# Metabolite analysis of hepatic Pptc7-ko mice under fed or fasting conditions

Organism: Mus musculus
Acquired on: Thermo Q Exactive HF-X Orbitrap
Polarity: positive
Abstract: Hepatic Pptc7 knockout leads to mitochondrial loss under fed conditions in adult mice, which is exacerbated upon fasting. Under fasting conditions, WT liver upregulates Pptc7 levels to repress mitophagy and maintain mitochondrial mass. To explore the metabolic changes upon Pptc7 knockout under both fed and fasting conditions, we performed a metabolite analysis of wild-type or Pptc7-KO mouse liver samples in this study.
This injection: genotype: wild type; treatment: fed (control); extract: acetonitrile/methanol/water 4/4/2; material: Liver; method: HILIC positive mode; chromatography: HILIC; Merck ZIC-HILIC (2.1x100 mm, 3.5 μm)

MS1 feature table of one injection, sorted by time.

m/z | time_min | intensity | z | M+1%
158.9221 | 12.11 | 1.0e6 | - | -
660.9069 | 12.11 | 5.2e5 | - | -
303.9208 | 12.11 | 3.2e5 | - | -
520.8616 | 12.11 | 3.0e5 | - | -
602.8646 | 12.11 | 2.6e5 | - | -
742.9097 | 12.11 | 2.5e5 | - | -
258.9358 | 12.12 | 1.8e6 | 1 | 5
644.9328 | 12.12 | 6.3e5 | - | -
422.8845 | 12.12 | 5.3e5 | - | -
504.8876 | 12.12 | 3.8e5 | - | -
278.8810 | 12.12 | 2.4e5 | - | -
78.9563 | 12.13 | 1.3e6 | - | -
123.9410 | 12.13 | 6.4e5 | - | -
586.8904 | 12.13 | 3.4e5 | - | -
324.9075 | 12.15 | 1.6e6 | 1 | 6
161.9928 | 12.15 | 7.4e5 | - | -
668.8939 | 12.15 | 2.2e5 | - | -
546.9559 | 12.16 | 2.2e6 | 1 | 11
628.9588 | 12.16 | 1.0e6 | 1 | 14
180.9040 | 12.16 | 9.5e5 | - | -
367.9788 | 12.16 | 8.8e5 | - | -
406.9106 | 12.16 | 7.3e5 | 1 | 11
488.9137 | 12.16 | 6.0e5 | - | -
570.9170 | 12.16 | 5.3e5 | 1 | 12
466.9506 | 12.16 | 5.2e5 | 1 | 13
710.9619 | 12.16 | 4.9e5 | - | -
465.9560 | 12.16 | 4.1e5 | - | -
726.9360 | 12.16 | 4.0e5 | 1 | 14
792.9644 | 12.16 | 3.1e5 | - | -
286.9518 | 12.16 | 2.5e5 | - | -
280.0920 | 12.16 | 2.4e5 | - | -
385.9240 | 12.16 | 2.3e5 | - | -
270.9566 | 12.16 | 2.3e5 | - | -
287.9468 | 12.17 | 4.8e5 | - | -
344.9102 | 12.17 | 2.3e5 | - | -
205.9439 | 12.18 | 4.2e5 | - | -
146.9256 | 12.18 | 3.0e5 | - | -
242.9619 | 12.19 | 2.7e6 | - | -
308.9335 | 12.19 | 2.3e6 | 1 | 5
612.9850 | 12.19 | 1.9e6 | 1 | 14
228.0219 | 12.19 | 1.5e6 | 1 | 9
390.9365 | 12.19 | 1.4e6 | 1 | 10
694.9882 | 12.19 | 8.0e5 | 1 | 20
254.9828 | 12.19 | 4.3e5 | - | -
776.9911 | 12.19 | 4.1e5 | - | -
262.9070 | 12.19 | 3.8e5 | - | -
652.9201 | 12.19 | 3.7e5 | - | -
369.9501 | 12.19 | 3.1e5 | - | -
266.9230 | 12.19 | 2.8e5 | - | -
270.9776 | 12.19 | 2.6e5 | - | -
734.9230 | 12.19 | 2.2e5 | - | -
597.0111 | 12.20 | 2.7e6 | 1 | 14
679.0140 | 12.20 | 1.2e6 | 1 | 20
472.9400 | 12.20 | 8.3e5 | 1 | 11
554.9431 | 12.20 | 7.8e5 | 1 | 11
368.9727 | 12.20 | 6.1e5 | 1 | 13
761.0168 | 12.20 | 5.8e5 | 1 | 22
636.9463 | 12.20 | 4.8e5 | 1 | 17
183.9747 | 12.20 | 4.4e5 | - | -
702.9751 | 12.20 | 3.5e5 | - | -
843.0200 | 12.20 | 2.8e5 | 1 | 35
200.0407 | 12.20 | 2.2e5 | - | -
800.9523 | 12.20 | 2.1e5 | - | -
451.9534 | 12.20 | 2.1e5 | - | -
374.9627 | 12.21 | 1.7e6 | 1 | 7
142.9482 | 12.21 | 1.3e6 | - | -
164.9301 | 12.21 | 1.2e6 | - | -
456.9658 | 12.21 | 1.1e6 | 1 | 12
685.4358 | 12.21 | 8.9e5 | 1 | 59
538.9691 | 12.21 | 8.0e5 | 1 | 13
620.9723 | 12.21 | 5.6e5 | 1 | 18
148.9934 | 12.21 | 4.9e5 | - | -
246.9331 | 12.21 | 4.3e5 | - | -
718.9490 | 12.21 | 3.3e5 | - | -
250.1026 | 12.21 | 3.3e5 | - | -
344.9844 | 12.21 | 2.8e5 | - | -
353.9760 | 12.21 | 2.7e5 | - | -
784.9788 | 12.21 | 2.6e5 | - | -
271.9729 | 12.22 | 6.6e5 | - | -
189.9698 | 12.22 | 5.9e5 | - | -
168.0996 | 12.22 | 5.8e5 | - | -
250.9491 | 12.22 | 3.0e5 | - | -
107.9672 | 12.23 | 8.7e5 | - | -
105.0625 | 12.23 | 3.4e5 | - | -
104.9223 | 12.23 | 2.5e5 | - | -
187.1610 | 12.23 | 2.3e5 | - | -
214.0474 | 12.25 | 2.5e5 | - | -
262.9817 | 12.28 | 2.9e5 | - | -
222.0050 | 12.37 | 3.1e5 | - | -
389.1319 | 12.38 | 3.0e5 | 1 | 15
223.0747 | 12.45 | 8.4e5 | 1 | 7
86.9092 | 12.50 | 2.0e6 | - | -
255.1009 | 12.50 | 8.5e5 | 1 | 8
90.0919 | 12.50 | 3.0e5 | - | -
125.9380 | 12.51 | 3.3e5 | - | -
134.1177 | 12.55 | 5.1e5 | - | -
111.0920 | 12.55 | 2.3e5 | - | -
124.0871 | 12.57 | 4.9e5 | - | -
69.0454 | 12.57 | 2.4e5 | - | -
181.0284 | 12.58 | 1.6e6 | - | -
162.1124 | 12.58 | 8.6e5 | - | -
101.0714 | 12.58 | 4.2e5 | - | -
225.2073 | 12.58 | 3.9e5 | - | -
118.1229 | 12.58 | 3.7e5 | - | -
161.1303 | 12.58 | 3.6e5 | - | -
722.5101 | 12.58 | 2.4e5 | 1 | 29
288.2895 | 12.58 | 2.3e5 | 1 | 22
111.0920 | 12.58 | 2.2e5 | - | -
157.1700 | 12.58 | 2.1e5 | 1 | 18
663.4538 | 12.60 | 1.3e6 | 1 | 44
114.0665 | 12.60 | 4.5e5 | - | -
116.1073 | 12.61 | 3.1e5 | 1 | 10
721.5069 | 12.62 | 5.1e5 | - | -
230.2478 | 12.62 | 3.3e5 | 1 | 16
120.0478 | 12.63 | 2.7e5 | - | -
162.0760 | 12.65 | 2.7e5 | - | -
274.2739 | 12.66 | 3.9e5 | 1 | 19
186.0525 | 12.67 | 3.4e5 | - | -
241.1295 | 12.72 | 2.9e5 | 1 | 9
138.0581 | 12.74 | 1.0e6 | - | -
111.0557 | 12.75 | 4.6e5 | - | -
138.0581 | 12.79 | 1.1e6 | - | -
138.0581 | 12.93 | 1.4e6 | - | -
164.0083 | 12.93 | 1.4e6 | 1 | 2
185.9903 | 12.93 | 4.8e5 | - | -
120.0810 | 13.01 | 2.3e5 | - | -
112.0873 | 13.03 | 1.4e6 | 1 | 6
106.0867 | 13.03 | 7.7e5 | - | -
90.0555 | 13.05 | 5.4e5 | - | -
95.0609 | 13.05 | 3.2e5 | 1 | 6
156.0422 | 13.10 | 1.4e6 | 1 | 4
178.0240 | 13.10 | 2.1e5 | - | -
138.0582 | 13.12 | 2.1e6 | - | -
425.0444 | 13.21 | 3.7e5 | 1 | 15
192.0396 | 13.24 | 2.1e5 | - | -
170.0577 | 13.25 | 1.0e6 | 1 | 4
138.0582 | 13.35 | 2.5e6 | - | -
74.0607 | 13.40 | 7.3e5 | - | -
110.0716 | 13.41 | 8.8e5 | - | -
196.0733 | 13.41 | 2.3e5 | - | -
404.1751 | 13.45 | 2.5e5 | 1 | 26
100.0874 | 13.49 | 2.6e6 | - | -
108.0560 | 13.54 | 3.1e5 | - | -
130.1592 | 13.76 | 2.5e5 | - | -
233.1496 | 13.90 | 1.9e6 | 1 | 11
144.1019 | 13.90 | 2.2e5 | 1 | 7
194.0577 | 13.93 | 4.1e5 | 1 | 8
104.0711 | 13.98 | 2.6e5 | - | -
345.0780 | 13.99 | 2.7e5 | 1 | 11
246.1560 | 14.18 | 3.2e5 | 1 | 12
90.0919 | 14.23 | 3.7e5 | - | -
106.0866 | 14.27 | 5.9e5 | - | -
262.0505 | 14.28 | 2.4e6 | 1 | 3
362.0097 | 14.28 | 1.8e6 | 1 | 12
449.0879 | 14.28 | 7.2e5 | 1 | 15
340.0278 | 14.28 | 6.5e5 | 1 | 12
300.0060 | 14.28 | 4.3e5 | - | -
228.0371 | 14.28 | 4.0e5 | - | -
297.5882 | 14.28 | 3.7e5 | 2 | 23
185.0705 | 14.28 | 2.7e5 | - | -
545.0762 | 14.28 | 2.3e5 | - | -
336.5768 | 14.28 | 2.2e5 | 2 | 33
222.0291 | 14.29 | 2.6e6 | 1 | 5
389.1211 | 14.29 | 2.6e6 | 1 | 10
120.1021 | 14.29 | 1.7e6 | 1 | 6
104.1074 | 14.29 | 8.7e5 | - | -
439.9872 | 14.29 | 6.9e5 | 1 | 17
535.9751 | 14.29 | 5.4e5 | 1 | 23
204.1231 | 14.29 | 3.8e5 | - | -
134.1176 | 14.29 | 3.8e5 | - | -
517.9648 | 14.29 | 3.7e5 | 1 | 22
266.1596 | 14.29 | 3.6e5 | 1 | 15
86.0970 | 14.29 | 3.2e5 | - | -
457.9977 | 14.29 | 3.0e5 | 1 | 20
613.9524 | 14.29 | 2.9e5 | 1 | 32
146.9803 | 14.29 | 2.7e5 | - | -
234.0770 | 14.29 | 2.5e5 | - | -
146.0924 | 14.29 | 2.4e5 | - | -
118.0865 | 14.30 | 1.5e6 | 1 | 7
139.0577 | 14.30 | 2.6e5 | - | -
132.0768 | 14.32 | 4.6e5 | - | -
291.0327 | 14.32 | 2.6e5 | - | -
147.0764 | 14.32 | 2.4e5 | - | -
104.0710 | 14.33 | 2.7e5 | - | -
222.0549 | 14.33 | 2.5e5 | - | -
430.8863 | 14.33 | 2.1e5 | 1 | 30
318.2023 | 14.47 | 2.3e5 | 1 | 16
139.0577 | 14.50 | 2.2e5 | - | -
298.0967 | 14.63 | 2.8e5 | - | -
250.0934 | 14.63 | 2.5e5 | - | -
139.0577 | 14.63 | 2.2e5 | - | -
203.1390 | 14.67 | 5.6e5 | 1 | 10
139.0577 | 14.81 | 2.1e5 | - | -
375.2237 | 14.85 | 3.4e5 | - | -
139.0577 | 14.99 | 2.2e5 | - | -
218.1499 | 15.07 | 1.3e6 | 1 | 9
139.0577 | 15.12 | 2.4e5 | - | -
232.1403 | 15.15 | 2.6e5 | 1 | 9
295.1499 | 15.17 | 6.7e5 | 1 | 13
484.2765 | 15.33 | 8.5e5 | 1 | 25
242.6418 | 15.33 | 8.2e5 | 2 | 29
357.1225 | 15.37 | 1.3e6 | - | -
358.1261 | 15.43 | 2.1e5 | - | -
126.0221 | 15.54 | 2.6e5 | - | -
177.1233 | 15.58 | 7.0e5 | - | -
260.1716 | 15.79 | 3.4e5 | 1 | 11
139.0577 | 15.84 | 2.7e5 | - | -
204.1342 | 16.19 | 5.1e5 | 1 | 9
189.1345 | 16.21 | 2.8e6 | - | -
190.1379 | 16.25 | 2.1e5 | - | -
188.1393 | 16.35 | 2.2e5 | - | -
309.1654 | 16.47 | 1.5e6 | 1 | 13
139.0577 | 16.55 | 2.9e5 | - | -
272.1715 | 16.64 | 2.1e5 | 1 | 10
175.1189 | 16.78 | 1.0e6 | - | -
174.1237 | 16.89 | 2.8e5 | 1 | 9
148.1101 | 17.29 | 3.6e5 | - | -
191.0766 | 17.29 | 3.6e5 | - | -
102.0918 | 17.30 | 2.1e6 | 1 | 6
129.1023 | 17.30 | 8.6e5 | - | -
106.0867 | 17.30 | 4.4e5 | - | -
72.0815 | 17.30 | 2.4e5 | - | -
117.1024 | 17.30 | 2.2e5 | - | -
99.0921 | 17.32 | 1.9e6 | 1 | 7
70.0658 | 17.32 | 1.1e6 | 1 | 4
100.0761 | 17.32 | 4.2e5 | 1 | 6
85.0654 | 17.32 | 2.4e5 | - | -
128.0707 | 17.33 | 3.1e5 | - | -
101.0714 | 17.34 | 2.7e5 | - | -
85.0766 | 17.34 | 2.6e5 | - | -
164.0739 | 17.77 | 1.7e6 | 1 | 7
102.0554 | 17.77 | 7.6e5 | - | -
84.0814 | 18.04 | 5.1e5 | 1 | 6
130.0864 | 18.05 | 1.4e6 | 1 | 7
113.1077 | 18.06 | 2.8e5 | - | -
104.1074 | 18.08 | 5.5e5 | - | -
98.0969 | 18.08 | 3.3e5 | - | -
123.5944 | 18.65 | 3.6e5 | - | -
247.1784 | 18.66 | 2.2e5 | - | -
123.5945 | 18.68 | 3.2e5 | - | -
165.0509 | 18.73 | 1.2e6 | - | -
120.0114 | 18.74 | 2.1e5 | - | -
205.1547 | 18.93 | 2.3e5 | 1 | 10
357.2495 | 19.35 | 5.9e5 | 1 | 17
179.1284 | 19.35 | 4.5e5 | - | -
161.1285 | 19.40 | 1.8e6 | 1 | 7
144.1020 | 19.40 | 5.6e5 | 1 | 7
120.0114 | 19.41 | 2.2e5 | - | -
139.0614 | 19.50 | 2.5e5 | - | -
120.0478 | 19.84 | 1.9e6 | - | -
216.0354 | 19.86 | 4.2e5 | - | -
175.1441 | 20.01 | 6.7e5 | 1 | 9
126.0551 | 20.03 | 2.5e5 | - | -
140.0549 | 20.15 | 2.7e5 | - | -
139.0577 | 20.29 | 3.9e5 | - | -
202.9692 | 20.53 | 7.2e5 | 1 | 5
136.0483 | 20.53 | 6.2e5 | - | -
284.9722 | 20.53 | 6.0e5 | - | -
274.9316 | 20.65 | 5.5e5 | - | -
140.0018 | 20.66 | 2.2e5 | - | -
196.9544 | 20.69 | 2.2e5 | - | -
104.1074 | 20.71 | 1.9e6 | 1 | 5
140.0681 | 20.71 | 9.9e5 | 1 | 6
156.0421 | 20.71 | 5.1e5 | - | -
120.9665 | 20.71 | 4.6e5 | - | -
146.0812 | 20.71 | 4.5e5 | - | -
126.0551 | 20.71 | 4.1e5 | 1 | 7
106.0867 | 20.71 | 3.4e5 | - | -
351.0013 | 20.71 | 3.4e5 | 1 | 10
152.0220 | 20.71 | 2.4e5 | - | -
90.0555 | 20.72 | 3.1e5 | - | -
136.9402 | 20.72 | 2.5e5 | - | -
90.0919 | 20.76 | 5.6e5 | - | -
268.1039 | 20.76 | 3.3e5 | 1 | 10
352.9089 | 20.81 | 6.1e5 | - | -
430.8863 | 20.81 | 5.4e5 | 1 | 23
508.8639 | 20.81 | 2.6e5 | 1 | 33
149.0233 | 20.87 | 2.2e5 | - | -
301.1409 | 20.89 | 6.5e5 | 1 | 16
279.1590 | 20.89 | 2.3e5 | - | -
310.2351 | 20.91 | 3.8e5 | 1 | 19
298.1873 | 20.91 | 2.5e5 | 1 | 16
74.0971 | 20.95 | 1.4e6 | - | -
96.0449 | 20.95 | 3.8e5 | - | -
413.2662 | 21.06 | 2.9e5 | 1 | 27
173.0784 | 21.10 | 3.8e5 | - | -
316.3209 | 21.16 | 4.8e5 | 1 | 23
288.2896 | 21.17 | 1.3e6 | 1 | 18
72.0815 | 21.18 | 2.8e5 | - | -
106.0867 | 21.19 | 3.6e5 | - | -
332.3310 | 21.21 | 1.7e6 | 1 | 23
274.2740 | 21.21 | 1.2e6 | 1 | 16
302.3053 | 21.21 | 4.0e5 | 1 | 22
318.3003 | 21.21 | 2.2e5 | - | -
130.1592 | 21.22 | 4.3e5 | - | -
258.2792 | 21.22 | 3.2e5 | 1 | 19
313.2848 | 21.22 | 3.1e5 | - | -
330.3365 | 21.22 | 2.4e5 | 1 | 27
272.2947 | 21.22 | 2.1e5 | 1 | 21
256.2998 | 21.23 | 5.6e5 | 1 | 19
244.2635 | 21.23 | 4.5e5 | 1 | 17
128.9537 | 21.23 | 3.7e5 | - | -
212.0198 | 21.23 | 2.4e5 | - | -
286.3104 | 21.24 | 2.3e5 | 1 | 15
230.2479 | 21.25 | 7.3e5 | 1 | 17
90.0919 | 21.25 | 3.6e5 | - | -
750.5222 | 21.28 | 6.6e5 | 1 | 48
694.4957 | 21.28 | 2.3e5 | 1 | 55
721.5070 | 21.29 | 1.6e6 | 1 | 48
701.4096 | 21.29 | 1.1e6 | 1 | 45
726.4622 | 21.29 | 9.4e5 | 1 | 47
118.1229 | 21.30 | 2.4e5 | - | -
512.5041 | 21.38 | 4.4e5 | 1 | 34
120.0810 | 21.41 | 3.6e5 | - | -
130.1592 | 21.64 | 5.7e5 | - | -
123.9409 | 21.83 | 3.5e5 | - | -
136.0482 | 21.91 | 5.0e5 | - | -
120.9664 | 21.95 | 7.8e5 | - | -
194.0846 | 21.96 | 3.4e5 | - | -
460.2693 | 21.98 | 7.9e5 | 1 | 30
123.9409 | 21.98 | 5.4e5 | - | -
727.4657 | 21.98 | 3.7e5 | 1 | 28
758.5689 | 21.98 | 2.5e5 | 1 | 45
256.2998 | 21.99 | 5.1e5 | - | -
377.2629 | 21.99 | 3.8e5 | - | -
767.4385 | 21.99 | 3.1e5 | - | -
473.2649 | 21.99 | 2.7e5 | 1 | 31
268.9983 | 22.00 | 2.6e6 | 1 | 7
332.3310 | 22.00 | 1.5e6 | 1 | 26
120.9664 | 22.00 | 8.2e5 | - | -
136.0482 | 22.00 | 7.8e5 | 1 | 5
351.0013 | 22.00 | 5.7e5 | 1 | 9
86.0970 | 22.00 | 5.5e5 | - | -
140.0682 | 22.00 | 4.6e5 | - | -
433.0045 | 22.00 | 2.8e5 | - | -
146.0189 | 22.02 | 2.7e6 | - | -
376.2593 | 22.04 | 1.8e6 | - | -
708.5116 | 22.04 | 1.5e6 | 1 | 48
393.2858 | 22.04 | 1.4e6 | 1 | 23
726.4621 | 22.04 | 7.6e5 | - | -
366.9754 | 22.04 | 4.0e5 | - | -
104.1074 | 22.05 | 1.8e6 | - | -
202.9693 | 22.05 | 1.2e6 | 1 | 5
453.1673 | 22.05 | 1.0e6 | 1 | 31
118.0865 | 22.05 | 6.4e5 | - | -
607.3912 | 22.05 | 4.2e5 | - | -
540.5351 | 22.05 | 3.4e5 | - | -
512.5039 | 22.05 | 3.2e5 | - | -
279.0933 | 22.05 | 2.5e5 | - | -
136.0483 | 22.06 | 8.3e5 | - | -
74.0607 | 22.07 | 5.5e5 | - | -
271.9728 | 22.07 | 3.1e5 | - | -
701.4095 | 22.09 | 2.8e6 | 1 | 45
437.1935 | 22.09 | 1.5e6 | 1 | 26
284.9723 | 22.09 | 1.3e6 | 1 | 7
120.9665 | 22.09 | 8.6e5 | - | -
414.2152 | 22.09 | 4.2e5 | - | -
300.9463 | 22.09 | 3.6e5 | - | -
287.9467 | 22.09 | 2.7e5 | - | -
80.9485 | 22.09 | 2.3e5 | - | -
152.0221 | 22.09 | 2.2e5 | - | -
136.9402 | 22.10 | 5.9e5 | - | -
218.9432 | 22.10 | 4.8e5 | - | -
250.9030 | 22.10 | 2.2e5 | - | -
212.0951 | 22.18 | 3.2e5 | - | -
398.2414 | 22.19 | 1.2e6 | - | -
189.9699 | 22.20 | 4.5e5 | - | -
169.9858 | 22.21 | 2.7e5 | - | -
79.9903 | 22.23 | 1.9e6 | - | -
216.0665 | 22.24 | 3.5e5 | - | -
99.0558 | 22.25 | 4.7e5 | - | -
126.0221 | 22.28 | 1.0e6 | - | -
210.0873 | 22.28 | 2.2e5 | - | -
128.1071 | 22.30 | 2.7e5 | - | -
147.0764 | 22.32 | 4.3e5 | - | -
143.0816 | 22.32 | 3.4e5 | - | -
132.1020 | 22.32 | 2.6e5 | - | -
118.0865 | 22.33 | 8.3e5 | - | -
207.1241 | 22.36 | 3.2e5 | - | -
289.2566 | 22.37 | 4.5e5 | - | -
433.2415 | 22.37 | 2.3e5 | - | -
119.0858 | 22.40 | 2.8e5 | - | -
90.0555 | 22.43 | 4.5e5 | - | -
104.0711 | 22.43 | 3.2e5 | - | -
86.0970 | 22.44 | 7.7e5 | - | -
137.0652 | 22.50 | 3.2e5 | - | -
399.2449 | 22.52 | 2.7e5 | - | -
288.2532 | 22.54 | 2.6e6 | - | -
138.1278 | 22.54 | 2.1e6 | - | -
415.2113 | 22.54 | 2.1e6 | 1 | 29
798.5082 | 22.54 | 9.1e5 | - | -
432.2381 | 22.54 | 8.3e5 | - | -
776.5124 | 22.54 | 7.4e5 | 1 | 53
309.8697 | 22.54 | 3.4e5 | - | -
750.5226 | 22.54 | 3.3e5 | - | -
164.9673 | 22.54 | 3.0e5 | - | -
338.3415 | 22.54 | 2.2e5 | - | -
142.1227 | 22.54 | 2.2e5 | - | -
122.0967 | 22.60 | 4.7e5 | - | -
120.9665 | 22.61 | 7.6e5 | - | -
